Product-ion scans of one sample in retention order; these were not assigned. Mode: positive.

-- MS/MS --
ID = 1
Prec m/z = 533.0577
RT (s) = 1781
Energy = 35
    (487.1064,999)
    (486.4853,165)
    (456.9841,164)
    (349.0435,152)
    (355.1278,128)
    (401.0236,72)
    (451.0797,45)
    (334.8970,41)
    (514.4172,27)
    (352.9433,26)
    (319.0621,22)
    (515.2906,20)
    (496.3976,20)

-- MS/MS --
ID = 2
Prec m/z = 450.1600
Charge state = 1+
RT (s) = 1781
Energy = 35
    (319.2350,999)
    (300.9981,519)
    (412.9143,316)
    (246.1567,254)
    (309.0190,209)
    (312.3358,197)
    (259.0706,185)
    (427.1463,185)
    (149.9592,174)
    (283.1350,174)
    (209.8686,173)
    (432.3741,161)
    (274.0468,150)
    (404.9673,150)
    (294.7617,139)
    (393.3253,139)
    (317.1964,129)
    (128.0642,128)
    (218.1627,116)
    (415.4952,116)
    (320.1670,116)
    (317.9443,105)

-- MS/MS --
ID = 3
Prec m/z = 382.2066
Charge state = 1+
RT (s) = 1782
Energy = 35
    (364.3179,999)
    (329.1400,698)
    (167.0288,696)
    (220.0838,690)
    (346.4174,338)
    (365.2043,324)
    (347.1755,313)
    (218.9413,310)
    (139.0573,184)
    (311.1690,159)
    (336.0612,153)
    (310.2590,142)
    (336.9252,127)
    (313.2548,117)
    (376.0648,117)
    (184.9436,116)
    (351.8982,105)
    (277.0974,100)
    (288.0774,64)
    (202.1794,63)
    (323.2923,63)
    (318.7179,58)

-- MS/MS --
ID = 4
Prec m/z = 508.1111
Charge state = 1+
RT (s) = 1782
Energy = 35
    (260.0877,999)
    (170.9358,699)
    (490.1495,445)
    (472.1953,189)
    (301.9686,57)
    (454.3559,42)
    (422.2218,38)
    (379.1345,34)
    (350.1625,31)

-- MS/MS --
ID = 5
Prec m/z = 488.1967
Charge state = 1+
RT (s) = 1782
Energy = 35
    (470.2166,999)
    (273.0127,646)
    (470.9923,422)
    (308.0848,396)
    (308.8903,291)
    (319.0963,253)
    (326.2337,252)
    (443.0971,238)
    (358.1785,238)
    (412.3589,213)
    (354.0792,172)
    (291.0639,159)
    (442.0183,146)
    (346.1775,146)
    (406.9549,146)
    (255.2908,146)
    (359.0812,132)
    (355.0891,120)
    (314.1007,120)
    (320.1519,120)
    (435.2495,120)
    (445.8468,81)

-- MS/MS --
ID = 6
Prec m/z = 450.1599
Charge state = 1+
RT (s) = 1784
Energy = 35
    (300.9611,999)
    (258.2462,762)
    (360.1185,734)
    (431.9734,684)
    (247.3019,683)
    (427.2980,605)
    (440.6972,580)
    (253.0526,553)
    (261.1937,420)
    (150.1963,395)
    (335.2208,370)
    (441.3973,352)
    (259.2262,343)
    (270.9835,343)
    (294.3059,343)
    (432.9773,343)
    (319.0083,318)
    (241.1226,316)
    (437.7044,290)
    (352.4333,267)
    (321.1236,264)
    (185.9543,264)

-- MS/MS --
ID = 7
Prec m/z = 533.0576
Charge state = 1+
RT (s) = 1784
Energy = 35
    (486.9312,999)
    (457.0883,183)
    (355.1774,132)
    (348.9946,99)
    (401.1022,62)
    (514.2305,53)
    (451.0826,50)
    (319.1141,38)
    (515.0500,32)

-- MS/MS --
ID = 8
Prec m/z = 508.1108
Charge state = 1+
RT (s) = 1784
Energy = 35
    (260.0992,999)
    (170.8802,804)
    (490.2080,620)
    (472.2196,226)
    (302.1262,79)
    (454.1512,78)
    (350.1933,44)
    (142.9154,23)
    (422.1228,22)
    (379.4373,22)
    (224.2149,21)

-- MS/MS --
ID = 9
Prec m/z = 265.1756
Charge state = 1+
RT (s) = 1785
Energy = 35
    (247.1426,999)
    (248.1351,562)
    (220.0625,489)
    (229.1079,214)
    (219.2146,154)
    (191.2048,128)
    (211.0093,71)
    (256.1461,68)
    (220.7833,58)
    (148.9326,56)
    (235.1691,56)
    (250.0677,53)
    (205.1419,53)
    (234.0705,51)
    (122.1064,48)
    (202.9792,48)
    (249.0758,39)
    (243.9921,30)
    (242.2335,28)
    (113.9839,25)
    (233.1910,23)
    (236.1431,21)

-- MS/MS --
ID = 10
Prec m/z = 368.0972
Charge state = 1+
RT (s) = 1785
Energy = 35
    (205.9975,999)
    (350.2477,55)
    (340.3400,21)

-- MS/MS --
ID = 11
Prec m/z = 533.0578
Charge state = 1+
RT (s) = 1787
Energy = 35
    (486.9092,999)
    (456.9653,154)
    (355.1237,125)
    (349.0657,84)
    (401.1143,82)
    (451.0668,46)
    (514.4941,35)
    (318.9194,27)

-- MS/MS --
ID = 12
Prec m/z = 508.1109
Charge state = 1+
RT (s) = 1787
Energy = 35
    (260.0899,999)
    (171.0045,682)
    (490.1727,450)
    (472.1503,262)
    (454.1412,97)
    (302.0300,59)
    (350.0074,35)
    (379.2188,29)

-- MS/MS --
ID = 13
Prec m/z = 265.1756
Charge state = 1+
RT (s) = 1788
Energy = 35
    (247.0774,999)
    (248.0440,471)
    (220.2009,460)
    (191.0634,172)
    (221.0379,169)
    (228.9693,152)
    (248.9493,77)
    (121.8553,73)
    (257.0118,70)
    (236.9620,65)
    (223.9716,60)
    (205.0581,58)
    (177.1329,51)
    (208.9501,43)
    (183.1057,33)
    (215.9851,31)
    (167.1761,30)
    (109.9181,23)
    (189.8904,23)
    (149.0051,20)
    (116.8431,20)
    (153.0531,20)

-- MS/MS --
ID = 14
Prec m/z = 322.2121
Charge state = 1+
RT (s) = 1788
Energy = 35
    (305.2385,999)
    (306.2638,429)
    (234.0975,407)
    (248.1392,283)
    (177.0098,142)
    (251.1488,142)
    (155.0176,119)
    (235.1474,108)
    (249.2198,77)
    (265.2148,61)
    (252.1311,56)
    (146.0341,52)
    (128.9942,33)
    (111.9908,31)
    (156.1386,27)
    (178.0554,25)
    (266.2366,21)

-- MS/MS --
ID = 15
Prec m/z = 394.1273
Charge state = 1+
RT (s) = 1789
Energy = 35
    (265.0374,999)
    (247.9929,160)
    (319.1661,81)
    (376.3249,49)
    (305.1502,28)

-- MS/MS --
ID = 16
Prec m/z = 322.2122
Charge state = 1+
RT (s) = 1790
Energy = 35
    (268.1459,999)
    (306.2222,86)
    (212.0066,34)
    (235.1099,25)
    (249.1803,23)

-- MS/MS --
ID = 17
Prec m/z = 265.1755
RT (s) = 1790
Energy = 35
    (247.1198,999)
    (220.1492,851)
    (248.1484,552)
    (219.0651,232)
    (221.0554,180)
    (228.9897,130)
    (191.1658,130)
    (122.1140,127)
    (223.9584,122)
    (244.3023,109)
    (234.8423,97)
    (249.7157,94)
    (108.9849,90)
    (205.1640,87)
    (209.2273,68)
    (237.0999,59)
    (173.1171,57)
    (215.8820,56)
    (183.0230,56)
    (193.8786,44)
    (178.2255,41)
    (192.8965,37)

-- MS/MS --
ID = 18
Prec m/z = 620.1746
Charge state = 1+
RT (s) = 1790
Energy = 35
    (458.1028,999)
    (311.1536,643)
    (440.1146,508)
    (491.2603,239)
    (283.1257,167)
    (329.0488,165)
    (265.2064,121)
    (602.3698,117)
    (416.7236,63)
    (545.2646,61)
    (365.2494,58)
    (349.9492,51)
    (546.5627,34)
    (377.2200,32)
    (324.9714,32)
    (266.9734,32)
    (456.0023,31)
    (487.4235,31)
    (611.5677,28)
    (500.1812,24)
    (293.0421,24)
    (256.0633,24)

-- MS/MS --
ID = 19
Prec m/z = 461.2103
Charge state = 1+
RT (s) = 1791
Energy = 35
    (443.2442,999)
    (242.1530,841)
    (374.2154,159)
    (418.2570,140)
    (295.0523,132)
    (452.2137,132)
    (371.9202,125)
    (415.1750,111)
    (438.2755,111)
    (363.1868,104)
    (311.3620,97)
    (219.9679,90)
    (386.2109,83)
    (347.4083,71)
    (228.2561,63)
    (424.9845,63)
    (445.1528,63)
    (380.3882,56)
    (416.1464,56)

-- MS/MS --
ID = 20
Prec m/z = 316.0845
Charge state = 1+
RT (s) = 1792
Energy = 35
    (121.9394,999)
    (195.0097,412)
    (275.0815,123)
    (298.2709,59)
    (297.1922,52)
    (274.1378,37)

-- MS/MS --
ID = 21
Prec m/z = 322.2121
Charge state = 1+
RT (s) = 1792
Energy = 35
    (268.1600,999)
    (306.2824,80)
    (212.0906,32)
    (235.1144,21)

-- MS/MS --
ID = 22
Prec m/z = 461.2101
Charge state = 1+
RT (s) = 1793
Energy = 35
    (443.1590,999)
    (242.0175,989)
    (452.2598,192)
    (431.4586,102)
    (148.0719,87)
    (441.2588,77)
    (314.2435,72)
    (395.0066,67)
    (356.2237,67)
    (219.2276,62)
    (381.0034,62)
    (261.2256,59)
    (331.2514,58)
    (281.2606,58)
    (321.8607,58)
    (415.0627,58)
    (296.0443,53)
    (430.3480,48)
    (399.4463,48)
    (209.0727,48)
    (444.3900,48)
    (217.0805,45)

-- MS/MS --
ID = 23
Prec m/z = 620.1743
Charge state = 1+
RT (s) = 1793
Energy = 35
    (458.1182,999)
    (440.1818,640)
    (311.1578,607)
    (491.1511,211)
    (416.3773,177)
    (365.1233,171)
    (422.1876,148)
    (602.1759,108)
    (329.0869,97)
    (293.1637,94)
    (283.2122,92)
    (276.0025,69)
    (487.1651,68)
    (399.3774,61)
    (572.8005,59)
    (541.2243,35)
    (460.4225,31)
    (265.2660,31)
    (354.0709,31)
    (315.7815,31)
    (377.2715,29)
    (360.3616,27)

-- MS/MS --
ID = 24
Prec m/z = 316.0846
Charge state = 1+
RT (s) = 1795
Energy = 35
    (121.9417,999)
    (195.0460,448)
    (275.0056,131)
    (298.1257,50)
    (274.1328,49)
    (287.7859,34)
    (297.2620,28)

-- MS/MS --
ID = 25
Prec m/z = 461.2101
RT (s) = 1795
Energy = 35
    (242.1100,999)
    (443.2997,917)
    (417.1584,240)
    (452.3315,172)
    (451.1670,169)
    (299.1313,167)
    (284.1109,137)
    (393.9980,125)
    (425.1649,110)
    (135.8934,95)
    (260.1812,84)
    (332.3133,77)
    (386.8833,68)
    (252.3022,68)
    (201.1294,63)
    (368.0592,59)
    (346.9433,58)
    (386.1811,58)
    (353.2682,53)
    (225.0753,47)
    (295.2545,37)
    (236.0424,37)

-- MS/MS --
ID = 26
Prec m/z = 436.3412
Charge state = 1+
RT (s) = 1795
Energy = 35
    (391.0810,999)
    (418.1365,122)
    (289.1677,85)
    (404.1895,72)
    (307.1189,51)
    (278.8875,40)
    (382.1860,36)
    (274.1940,26)
    (296.7865,24)
    (424.1190,22)
    (360.7905,21)

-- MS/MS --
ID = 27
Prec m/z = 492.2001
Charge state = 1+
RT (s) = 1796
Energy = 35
    (474.2348,999)
    (362.1572,475)
    (456.2474,341)
    (403.1275,223)
    (344.1814,129)
    (438.2038,127)
    (308.3568,68)
    (309.2066,39)
    (385.0858,33)
    (345.2675,30)
    (327.2350,24)

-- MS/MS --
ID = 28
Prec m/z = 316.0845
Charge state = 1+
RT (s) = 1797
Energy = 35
    (121.8696,999)
    (195.0228,342)
    (275.0753,176)
    (298.3602,85)
    (288.0302,59)
    (273.9292,34)
    (245.2856,23)

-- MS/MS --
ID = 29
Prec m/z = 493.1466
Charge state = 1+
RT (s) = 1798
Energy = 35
    (475.2625,999)
    (345.0786,485)
    (457.2702,411)
    (363.1988,364)
    (474.2380,303)
    (362.1655,216)
    (456.3333,155)
    (404.2657,60)
    (403.1379,57)
    (385.9428,43)
    (344.0178,36)
    (327.1001,35)
    (439.1165,33)
    (438.0181,27)
    (331.1700,21)

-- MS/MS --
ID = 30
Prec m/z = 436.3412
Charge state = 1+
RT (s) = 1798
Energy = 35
    (391.1505,999)
    (418.2173,232)
    (307.2212,93)
    (404.2039,93)
    (289.2327,64)
    (400.0245,47)
    (290.1146,46)
    (428.0631,41)
    (262.9398,40)
    (426.9331,35)
    (197.1013,31)
    (299.1082,30)
    (148.8301,26)
    (346.0909,25)
    (365.3002,25)
    (353.1474,24)
    (167.1576,21)

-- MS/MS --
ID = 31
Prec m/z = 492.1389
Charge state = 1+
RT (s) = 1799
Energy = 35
    (474.1920,999)
    (362.2030,605)
    (456.2486,516)
    (403.2191,229)
    (344.0889,216)
    (438.2166,85)
    (327.2148,48)
    (308.1321,34)
    (344.9963,32)
    (385.1178,28)
    (314.1532,28)
    (363.2268,23)

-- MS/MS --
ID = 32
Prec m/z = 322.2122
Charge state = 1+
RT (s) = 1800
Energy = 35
    (305.2219,999)
    (234.1014,373)
    (248.1123,262)
    (251.2001,181)
    (304.3623,146)
    (177.0699,113)
    (155.1033,90)
    (265.0894,60)
    (146.1617,40)
    (128.9693,23)

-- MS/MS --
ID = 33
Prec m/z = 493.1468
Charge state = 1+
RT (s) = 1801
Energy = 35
    (475.1877,999)
    (457.2195,350)
    (363.2300,345)
    (345.1352,315)
    (474.2310,311)
    (362.1516,269)
    (456.1852,170)
    (403.1607,107)
    (404.0648,59)
    (343.9869,48)
    (447.1437,23)
    (314.2355,22)
    (327.1402,21)
    (439.2876,20)

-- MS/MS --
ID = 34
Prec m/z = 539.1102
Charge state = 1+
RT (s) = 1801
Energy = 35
    (520.4028,999)
    (409.1677,707)
    (474.5202,636)
    (521.3969,564)
    (392.1986,459)
    (418.2743,263)
    (441.2108,237)
    (258.0361,235)
    (363.1915,219)
    (255.2716,201)
    (432.0379,189)
    (333.0794,177)
    (364.4238,177)
    (276.9471,177)
    (528.9925,168)
    (410.1928,166)
    (452.9924,154)
    (434.5316,142)
    (408.1463,133)
    (235.1465,130)
    (465.2781,130)
    (479.2493,130)

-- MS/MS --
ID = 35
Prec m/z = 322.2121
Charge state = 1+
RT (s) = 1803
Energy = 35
    (305.2314,999)
    (234.1797,393)
    (248.1230,288)
    (251.1894,232)
    (304.3571,156)
    (177.0045,132)
    (155.0965,101)
    (265.2400,73)
    (129.0568,25)

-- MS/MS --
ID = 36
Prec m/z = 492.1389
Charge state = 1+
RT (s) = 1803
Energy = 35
    (474.1894,999)
    (362.0957,796)
    (456.1824,430)
    (403.2329,289)
    (344.0878,175)
    (345.1418,112)
    (438.1753,75)
    (363.1668,58)
    (308.1320,44)
    (273.0831,38)
    (313.7381,33)

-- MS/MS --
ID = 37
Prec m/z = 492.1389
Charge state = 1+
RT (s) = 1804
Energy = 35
    (475.3045,999)
    (363.2211,527)
    (345.1904,523)
    (457.1932,448)
    (474.2353,324)
    (456.1985,210)
    (362.1156,201)
    (404.1874,103)
    (403.1245,70)
    (386.1537,55)
    (344.0985,52)
    (483.5320,44)
    (438.2856,38)
    (364.2573,31)
    (385.2602,23)
    (439.3037,23)

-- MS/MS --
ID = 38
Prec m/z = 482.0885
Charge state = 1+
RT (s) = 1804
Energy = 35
    (352.1611,999)
    (353.0895,513)
    (464.1483,390)
    (416.8683,382)
    (473.1207,170)
    (470.8849,163)
    (465.1904,161)
    (320.2184,154)
    (463.2657,144)
    (450.2595,120)
    (361.1701,119)
    (375.3413,105)
    (334.3112,99)
    (299.9899,75)
    (333.1537,75)
    (357.3889,70)
    (160.0428,70)
    (335.0157,65)
    (422.0547,65)
    (402.1950,60)
    (380.2822,55)
    (411.0722,55)

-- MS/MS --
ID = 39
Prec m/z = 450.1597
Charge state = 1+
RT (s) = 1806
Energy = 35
    (432.2444,999)
    (406.2967,371)
    (305.2050,331)
    (321.0645,256)
    (433.1680,229)
    (199.1573,190)
    (317.9616,126)
    (265.2452,111)
    (431.0644,101)
    (355.8582,96)
    (354.7149,95)
    (420.4615,95)
    (404.3879,80)
    (277.0491,80)
    (261.0767,76)
    (271.1814,66)
    (342.8152,65)
    (428.2556,63)
    (240.7832,56)
    (440.7613,56)
    (139.0592,56)
    (338.7740,51)

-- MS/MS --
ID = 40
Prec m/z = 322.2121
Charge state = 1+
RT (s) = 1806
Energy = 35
    (305.2027,999)
    (234.2009,327)
    (248.0997,211)
    (251.1914,189)
    (177.0069,120)
    (304.1737,102)
    (155.0463,78)
    (265.2239,65)
    (146.0736,41)

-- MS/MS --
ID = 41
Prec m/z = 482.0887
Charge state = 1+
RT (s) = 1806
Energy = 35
    (352.1641,999)
    (464.3061,526)
    (463.5157,301)
    (465.4057,191)
    (353.1163,168)
    (335.1990,122)
    (420.3149,109)
    (357.1753,79)
    (319.2206,79)
    (320.3799,76)
    (389.2615,60)
    (406.8371,60)
    (346.1595,53)
    (444.1607,51)
    (343.1080,43)
    (364.7700,43)
    (392.3137,43)
    (472.8109,40)
    (324.8168,33)
    (366.4240,33)
    (395.3347,33)
    (170.9133,30)

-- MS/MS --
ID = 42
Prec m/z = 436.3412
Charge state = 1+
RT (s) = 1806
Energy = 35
    (391.1472,999)
    (418.2039,382)
    (289.1718,203)
    (404.1626,70)
    (307.2666,69)
    (390.4654,69)
    (361.1223,38)
    (422.8073,33)
    (279.1476,21)
    (204.2289,21)
    (290.0927,20)

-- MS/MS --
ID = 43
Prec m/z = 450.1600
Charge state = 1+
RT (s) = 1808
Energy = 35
    (431.4720,999)
    (321.2021,924)
    (300.9119,642)
    (305.1646,556)
    (432.2476,321)
    (270.9717,309)
    (288.0970,284)
    (406.3543,272)
    (339.0619,235)
    (198.9932,211)
    (294.8927,199)
    (404.2765,198)
    (391.4694,186)
    (376.2591,138)
    (312.0090,125)
    (239.0587,124)
    (317.1188,124)
    (329.1431,100)
    (235.1143,100)

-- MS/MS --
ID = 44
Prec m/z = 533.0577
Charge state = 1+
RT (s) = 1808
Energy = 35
    (486.9534,999)
    (456.9613,203)
    (349.0889,95)
    (355.0179,68)
    (401.0291,59)
    (451.1299,37)
    (468.9927,33)
    (319.1473,31)
    (331.0633,26)

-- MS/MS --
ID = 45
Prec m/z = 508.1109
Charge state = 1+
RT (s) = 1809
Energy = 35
    (260.1060,999)
    (170.9292,827)
    (490.2562,571)
    (472.2183,305)
    (454.0976,99)
    (302.0884,53)
    (462.1401,36)
    (379.1700,30)
    (448.7835,29)
    (350.0876,28)
    (308.3604,22)
    (142.9976,20)

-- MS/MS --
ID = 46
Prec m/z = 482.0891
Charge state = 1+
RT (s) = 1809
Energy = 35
    (352.1390,999)
    (464.2719,428)
    (319.2484,180)
    (320.1985,177)
    (361.1806,107)
    (353.0361,98)
    (318.1746,83)
    (459.7873,80)
    (287.0042,64)
    (379.8314,64)
    (417.0364,64)
    (450.3700,55)
    (297.1394,46)
    (366.3223,43)
    (343.0736,40)
    (389.2376,40)
    (256.3135,37)
    (378.2193,34)
    (335.1945,34)
    (227.0829,32)
    (465.2387,31)
    (393.3701,31)

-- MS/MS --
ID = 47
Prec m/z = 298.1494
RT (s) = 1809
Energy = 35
    (280.9082,999)
    (280.2400,262)
    (162.8283,29)
    (254.1730,24)
    (257.1812,24)
    (282.0424,21)
    (279.3045,21)

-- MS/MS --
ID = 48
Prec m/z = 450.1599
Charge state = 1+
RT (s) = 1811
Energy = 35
    (320.6727,999)
    (305.2702,779)
    (356.2120,779)
    (339.0512,677)
    (302.9239,408)
    (364.3172,269)
    (162.9992,258)
    (405.4432,257)
    (329.2021,240)
    (404.4604,222)
    (300.8562,208)
    (139.0357,197)
    (359.0969,169)
    (294.9879,163)
    (288.2564,160)
    (377.9596,124)
    (399.8486,107)
    (308.0877,98)
    (335.2469,92)
    (270.0264,90)
    (199.0833,89)
    (161.9717,81)

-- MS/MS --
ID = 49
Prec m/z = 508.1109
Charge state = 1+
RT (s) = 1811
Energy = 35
    (260.0343,999)
    (170.9459,735)
    (490.2994,450)
    (472.0721,285)
    (489.4150,156)
    (350.0451,96)
    (302.1314,45)
    (454.2061,42)
    (422.3540,30)
    (377.9592,27)
    (477.1795,23)
    (379.2069,22)

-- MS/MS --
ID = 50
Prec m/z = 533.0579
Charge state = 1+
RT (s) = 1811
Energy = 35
    (487.0030,999)
    (355.1658,189)
    (456.9708,176)
    (401.0918,87)
    (349.1395,66)
    (515.3430,46)
    (468.9841,32)
    (451.0523,31)
    (447.0550,20)

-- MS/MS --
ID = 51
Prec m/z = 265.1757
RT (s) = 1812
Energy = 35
    (247.1094,999)
    (220.1631,305)
    (228.9953,182)
    (221.1595,154)
    (244.0978,110)
    (248.2545,100)
    (209.2249,92)
    (136.0535,66)
    (224.0394,56)
    (196.0783,56)
    (236.7642,52)
    (211.0906,42)
    (149.0078,42)
    (191.0505,38)
    (256.3096,38)
    (117.0572,38)
    (224.7827,36)
    (249.9135,34)
    (248.9972,30)
    (122.1047,30)
    (165.0034,28)
    (176.9102,28)

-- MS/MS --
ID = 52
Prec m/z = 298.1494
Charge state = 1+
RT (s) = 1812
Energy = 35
    (281.0283,999)
    (280.3247,322)
    (162.9437,52)
    (282.1371,44)

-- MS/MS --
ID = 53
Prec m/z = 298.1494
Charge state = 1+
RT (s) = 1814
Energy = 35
    (280.8463,999)
    (163.0031,40)
    (279.1680,29)
    (289.1069,24)

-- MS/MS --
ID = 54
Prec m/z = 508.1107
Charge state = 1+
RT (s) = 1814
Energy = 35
    (170.9966,999)
    (260.0840,955)
    (490.1821,938)
    (472.1666,289)
    (464.7224,68)
    (499.4646,63)
    (463.2674,52)
    (350.1609,48)
    (462.2173,46)
    (395.1442,44)
    (495.7407,40)
    (327.2800,35)
    (332.1876,35)
    (418.2983,31)
    (472.8087,30)
    (405.4018,25)
    (478.2073,25)
    (458.3277,23)
    (302.2714,23)
    (363.2002,23)
    (378.0577,23)
    (381.2414,21)

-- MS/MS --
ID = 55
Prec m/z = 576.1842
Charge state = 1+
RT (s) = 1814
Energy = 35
    (269.0731,999)
    (308.1711,716)
    (447.1334,381)
    (239.0108,173)
    (193.0661,104)
    (179.0747,94)
    (558.6940,63)
    (501.1821,58)
    (233.0433,50)
    (344.1448,50)
    (428.2633,42)
    (557.2797,40)
    (340.0789,35)
    (175.0900,31)
    (530.1219,27)
    (444.2864,27)
    (413.4514,22)

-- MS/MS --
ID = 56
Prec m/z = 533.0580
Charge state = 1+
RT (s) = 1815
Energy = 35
    (487.0010,999)
    (348.8605,213)
    (457.1308,193)
    (354.9850,175)
    (514.3130,159)
    (515.2365,82)
    (401.0944,56)
    (306.3419,54)
    (516.4671,54)
    (403.2339,48)
    (497.4775,46)
    (439.1983,42)
    (392.8892,42)
    (385.3124,34)
    (251.9734,34)
    (444.0584,32)
    (289.0938,30)
    (425.0450,30)
    (300.0764,28)
    (489.0587,28)
    (319.0444,28)
    (366.1332,26)

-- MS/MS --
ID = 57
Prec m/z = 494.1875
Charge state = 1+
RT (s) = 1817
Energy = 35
    (320.9518,999)
    (339.0022,576)
    (300.9030,297)
    (306.1339,252)
    (338.4012,236)
    (314.2190,223)
    (476.2877,203)
    (365.2450,199)
    (332.2740,172)
    (177.0471,169)
    (205.0572,152)
    (162.9868,150)
    (265.0776,137)
    (247.1117,132)
    (320.1876,77)
    (288.1280,73)
    (158.9443,56)
    (279.2665,42)
    (477.3200,41)
    (144.9864,41)
    (347.0386,39)
    (187.2342,37)

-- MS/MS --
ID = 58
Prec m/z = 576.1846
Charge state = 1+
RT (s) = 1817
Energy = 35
    (308.1056,999)
    (269.1612,948)
    (447.0492,392)
    (193.0291,193)
    (238.9106,184)
    (558.1482,154)
    (557.2032,124)
    (175.0119,88)
    (530.2333,79)
    (233.0522,74)
    (501.2855,71)
    (410.1513,54)
    (179.0436,54)
    (414.2438,48)
    (281.0766,43)
    (396.2635,31)
    (476.3235,31)
    (344.1287,28)
    (566.2969,23)
    (243.2271,21)

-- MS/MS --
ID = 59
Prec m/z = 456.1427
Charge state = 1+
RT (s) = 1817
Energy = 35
    (438.1578,999)
    (439.2982,123)
    (420.2940,92)
    (447.2334,21)

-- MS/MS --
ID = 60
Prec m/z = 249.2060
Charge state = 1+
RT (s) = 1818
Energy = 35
    (173.0830,999)
    (114.8628,329)
    (231.0920,258)
    (116.9847,85)
    (174.9961,74)
    (100.8751,47)
    (193.0920,46)
    (232.1278,41)
    (130.0835,37)
    (103.9609,36)
    (207.9744,34)
    (221.0192,28)
    (120.0100,22)

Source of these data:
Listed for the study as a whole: Petroselinum crispum, blank sample
Instrument: LTQ-FT (Thermo Fisher Scientific)
Run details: cultivar: Paramount; tissue: root; treatment: cultivation shelf grown
Study: LC-MS analysis of parsley
